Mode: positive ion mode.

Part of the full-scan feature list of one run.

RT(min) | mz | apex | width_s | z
0.69 | 146.167 | 1.9e2 | 4 | -
0.71 | 110.004 | 7.6e2 | 3 | -
0.71 | 128.022 | 1.8e2 | 5 | -
0.72 | 223.991 | 4.1e2 | 4 | -
0.72 | 200.975 | 3.2e2 | 3 | -
0.72 | 112.009 | 2.6e2 | 4 | -
0.72 | 111.012 | 2.6e2 | 5 | -
0.72 | 182.964 | 2.5e2 | 4 | -
0.72 | 198.942 | 2.1e2 | 4 | -
0.72 | 225.991 | 1.6e2 | 4 | 1
0.72 | 224.994 | 1.5e2 | 4 | -
0.72 | 114.991 | 1.4e2 | 3 | -
0.72 | 640.894 | 1.4e2 | 4 | 1
0.72 | 125.989 | 1.3e2 | 4 | -
0.72 | 268.951 | 1.2e2 | 3 | -
0.73 | 151.039 | 1.3e2 | 4 | -
0.75 | 131.130 | 3.3e2 | 6 | -
0.75 | 116.071 | 3.2e2 | 2 | -
0.77 | 376.935 | 3.3e2 | 2 | -
0.77 | 209.013 | 3.2e2 | 3 | -
0.77 | 544.864 | 1.8e2 | 4 | -
0.78 | 542.736 | 1.3e3 | 3 | -
0.78 | 458.774 | 9.2e2 | 3 | -
0.78 | 544.737 | 7.0e2 | 3 | -
0.78 | 460.773 | 4.8e2 | 3 | -
0.78 | 794.628 | 2.6e2 | 2 | -
0.78 | 710.663 | 2.5e2 | 2 | -
0.78 | 626.703 | 2.5e2 | 3 | -
0.78 | 526.766 | 1.2e2 | 2 | -
0.79 | 290.849 | 2.8e3 | 4 | -
0.79 | 206.884 | 1.7e3 | 2 | -
0.79 | 122.925 | 1.0e3 | 3 | -
0.79 | 292.850 | 9.5e2 | 3 | -
0.79 | 632.660 | 6.8e2 | 2 | -
0.79 | 716.625 | 6.7e2 | 2 | -
0.79 | 208.888 | 6.2e2 | 3 | -
0.79 | 718.624 | 5.2e2 | 3 | -
0.79 | 800.586 | 4.7e2 | 2 | -
0.79 | 548.698 | 4.6e2 | 2 | -
0.79 | 802.587 | 3.9e2 | 2 | -
0.79 | 878.590 | 2.3e2 | 2 | -
0.79 | 124.926 | 2.0e2 | 3 | -
0.79 | 466.733 | 2.0e2 | 3 | -
0.79 | 374.815 | 1.8e2 | 3 | -
0.79 | 294.851 | 1.4e2 | 2 | -
0.79 | 291.857 | 1.4e2 | 2 | -
0.80 | 334.997 | 3.0e2 | 3 | -
0.81 | 251.032 | 2.0e3 | 3 | -
0.81 | 181.964 | 8.2e2 | 2 | -
0.81 | 208.977 | 7.1e2 | 2 | -
0.81 | 253.034 | 3.9e2 | 2 | -
0.81 | 112.898 | 3.7e2 | 2 | -
0.82 | 213.076 | 1.3e3 | 2 | -
0.83 | 185.035 | 1.0e3 | 2 | -
0.83 | 176.125 | 4.5e2 | 2 | -
0.84 | 174.898 | 3.1e2 | 4 | -
0.84 | 446.767 | 2.2e2 | 2 | -
0.84 | 411.787 | 1.4e2 | 2 | -
0.85 | 130.047 | 6.5e2 | 4 | -
0.85 | 104.103 | 6.2e2 | 5 | -
0.85 | 147.077 | 4.6e2 | 5 | -
0.85 | 105.114 | 1.2e2 | 4 | -
0.86 | 148.063 | 3.6e2 | 3 | -
0.86 | 214.063 | 2.1e2 | 3 | -
0.87 | 159.078 | 3.4e2 | 3 | -
0.87 | 219.029 | 2.7e2 | 4 | -
0.89 | 455.120 | 1.6e2 | 2 | -
0.90 | 353.089 | 1.7e2 | 2 | -
0.91 | 517.017 | 2.3e2 | 2 | -
0.92 | 458.191 | 6.8e2 | 2 | -
0.92 | 117.075 | 2.0e2 | 2 | -
0.93 | 723.206 | 7.9e2 | 3 | 1
0.93 | 382.085 | 7.5e2 | 4 | -
0.93 | 783.229 | 6.8e2 | 2 | -
0.93 | 325.115 | 6.3e2 | 2 | -
0.93 | 543.137 | 5.6e2 | 3 | -
0.93 | 383.085 | 5.5e2 | 4 | 1
0.93 | 279.051 | 4.4e2 | 3 | -
0.93 | 1065.330 | 4.3e2 | 2 | -
0.93 | 490.185 | 3.6e2 | 3 | -
0.93 | 448.172 | 2.6e2 | 3 | -
0.93 | 489.198 | 1.6e2 | 3 | -
0.93 | 505.182 | 1.3e2 | 2 | -
0.93 | 476.174 | 1.2e2 | 3 | -
0.93 | 712.204 | 1.2e2 | 2 | -
0.94 | 244.096 | 4.6e2 | 2 | 1
0.94 | 261.039 | 4.0e2 | 3 | -
0.94 | 127.041 | 3.2e2 | 3 | 1
0.94 | 145.053 | 2.4e2 | 3 | -
0.94 | 739.168 | 2.3e2 | 3 | 1
0.94 | 837.147 | 2.0e2 | 4 | -
0.94 | 163.062 | 1.7e2 | 3 | -
0.94 | 263.090 | 1.5e2 | 6 | -
0.94 | 365.106 | 1.4e2 | 4 | -
0.94 | 482.112 | 1.3e2 | 3 | -
0.94 | 182.032 | 1.3e2 | 3 | -
0.94 | 541.140 | 1.2e2 | 2 | -
0.95 | 664.128 | 3.6e2 | 3 | -
0.95 | 263.020 | 2.6e2 | 7 | -
0.96 | 104.108 | 2.2e2 | 8 | -
